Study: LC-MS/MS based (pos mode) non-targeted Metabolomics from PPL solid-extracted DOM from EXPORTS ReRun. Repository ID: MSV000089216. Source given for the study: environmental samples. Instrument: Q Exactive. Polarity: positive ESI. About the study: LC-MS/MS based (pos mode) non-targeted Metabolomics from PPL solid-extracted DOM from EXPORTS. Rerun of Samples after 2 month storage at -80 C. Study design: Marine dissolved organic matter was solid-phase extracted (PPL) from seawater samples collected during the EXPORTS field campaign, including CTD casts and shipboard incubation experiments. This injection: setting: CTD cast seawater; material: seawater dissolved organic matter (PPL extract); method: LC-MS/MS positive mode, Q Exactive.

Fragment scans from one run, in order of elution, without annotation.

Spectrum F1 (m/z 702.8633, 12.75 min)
69.015=6
89.060=5
90.977=78
133.086=6
158.964=67
226.951=100
254.154=5
303.303=6
303.340=10
362.923=6
371.162=10
651.117=6

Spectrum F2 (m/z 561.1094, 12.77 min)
184.848=3
217.227=23
294.841=4
303.319=5
357.147=100
425.136=5

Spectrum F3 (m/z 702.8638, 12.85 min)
80.949=5
84.055=5
89.060=7
90.977=70
93.060=4
129.988=6
131.069=5
158.964=62
226.952=100
303.318=10
362.927=7
371.161=14

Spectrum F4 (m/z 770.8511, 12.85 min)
71.015=6
90.977=60
97.876=6
129.988=6
158.964=57
226.951=100
234.292=6
303.337=10
350.217=7
362.925=15
371.163=24

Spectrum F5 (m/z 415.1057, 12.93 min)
65.090=3
80.948=25
82.946=6
96.942=4
156.970=4
217.028=9
217.053=30
303.314=5
303.348=7
357.147=100

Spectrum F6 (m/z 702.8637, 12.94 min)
80.948=4
89.060=6
90.977=79
129.987=6
158.964=56
170.121=3
217.807=26
226.952=100
234.148=4
303.316=5
303.352=4
362.925=9
371.162=8
540.223=4

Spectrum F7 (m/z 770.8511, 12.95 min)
63.070=6
67.063=5
74.097=8
90.977=60
158.964=60
216.972=26
216.998=27
226.952=100
303.334=13
362.926=15
371.162=22
423.099=6
439.154=6

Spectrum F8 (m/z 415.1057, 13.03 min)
80.948=26
82.945=4
217.028=6
217.053=31
218.920=4
303.316=7
303.349=5
357.148=100
385.786=4
398.174=4
408.367=4

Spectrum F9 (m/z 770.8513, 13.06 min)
64.892=4
90.977=57
97.932=5
123.043=5
158.964=52
226.952=100
247.271=6
332.157=4
362.925=13
371.161=19
441.006=5
457.841=4

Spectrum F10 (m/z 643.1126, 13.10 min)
90.977=10
91.908=4
158.964=5
306.282=4
371.162=100
411.928=4
439.147=14

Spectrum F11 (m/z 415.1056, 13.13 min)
65.949=4
73.029=4
73.047=8
80.948=23
82.945=5
91.058=13
217.211=27
217.237=8
303.321=8
344.975=16
357.147=100
398.174=7

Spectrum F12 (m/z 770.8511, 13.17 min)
56.065=4
90.977=67
158.964=64
226.952=100
265.962=7
303.311=11
303.351=10
362.924=7
371.162=21

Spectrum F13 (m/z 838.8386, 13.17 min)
90.977=48
122.831=7
158.964=50
187.188=6
226.952=100
242.253=5
362.926=19
371.162=9
497.760=7
773.719=6

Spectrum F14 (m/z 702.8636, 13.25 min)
60.084=3
66.001=3
90.977=64
124.975=3
129.987=4
158.964=62
226.951=100
362.926=6
371.162=13
407.074=3
518.270=4
636.251=3

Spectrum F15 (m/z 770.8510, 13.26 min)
64.889=4
79.913=4
85.021=4
90.977=57
105.065=4
116.944=4
158.964=43
210.185=5
226.951=100
263.191=4
294.939=4
318.112=4
362.924=9
371.164=19
410.364=4

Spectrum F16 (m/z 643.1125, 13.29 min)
50.911=4
90.977=11
233.159=3
362.354=4
371.162=100
371.206=3
439.147=10

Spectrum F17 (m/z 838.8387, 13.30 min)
90.977=47
142.860=5
158.964=41
226.952=100
303.338=8
362.925=19
371.158=9
403.489=5

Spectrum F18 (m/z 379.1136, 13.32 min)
90.977=10
96.030=5
102.954=6
142.939=53
184.889=6
237.171=5
311.126=100
334.816=5
376.136=5

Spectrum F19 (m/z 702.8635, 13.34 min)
90.977=65
129.988=4
158.964=61
226.952=100
226.977=5
294.940=4
303.342=5
362.922=7
371.161=11
647.725=3

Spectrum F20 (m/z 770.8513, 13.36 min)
70.947=3
71.001=3
90.977=48
158.964=47
210.185=4
226.952=100
229.992=3
294.938=4
362.926=7
363.142=4
371.161=16
540.929=4
541.171=5

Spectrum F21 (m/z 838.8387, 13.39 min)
90.977=43
124.005=5
157.993=5
158.964=59
159.846=5
226.952=100
294.941=8
362.924=13
371.161=6
431.262=5
539.283=5

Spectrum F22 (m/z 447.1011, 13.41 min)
71.066=5
90.977=8
106.108=4
106.951=6
142.938=34
156.908=5
167.892=4
217.042=37
217.069=7
221.868=5
303.337=8
311.126=100
352.152=7
415.133=5
432.224=4

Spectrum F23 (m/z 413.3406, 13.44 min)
57.071=7
74.097=100
80.948=9
82.945=12
90.977=9
303.340=5
372.166=9

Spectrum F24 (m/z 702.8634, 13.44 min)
90.093=3
90.977=69
123.126=3
158.964=55
167.843=2
197.079=3
216.967=3
216.990=27
226.951=100
285.972=3
294.938=2
295.255=3
303.317=4
303.354=3
371.164=10

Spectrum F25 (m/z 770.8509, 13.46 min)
77.998=3
90.977=62
113.068=4
158.964=59
226.951=100
245.088=4
294.941=7
303.320=5
362.925=6
371.162=11
379.105=5
672.780=4

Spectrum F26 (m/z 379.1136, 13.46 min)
72.076=5
90.977=8
91.938=5
106.951=6
142.939=65
171.137=6
195.993=5
311.087=9
311.126=100
352.153=6

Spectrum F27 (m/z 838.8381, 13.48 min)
78.905=5
90.977=52
138.133=6
158.964=47
168.920=5
181.041=5
218.886=22
226.928=6
226.952=100
265.106=5
294.938=8
303.330=6
362.925=19
371.161=9
373.416=6

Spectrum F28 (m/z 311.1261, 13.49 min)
75.059=2
142.939=100
218.056=14
311.126=45

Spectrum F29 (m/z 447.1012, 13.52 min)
54.369=5
74.337=5
106.951=8
142.939=36
206.520=7
219.295=17
219.321=15
307.439=7
311.126=100

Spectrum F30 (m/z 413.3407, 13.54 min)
57.071=9
74.097=100
80.949=13
82.945=11
90.971=3
90.977=15
184.238=3
190.858=2
204.802=3
254.927=3
372.166=14
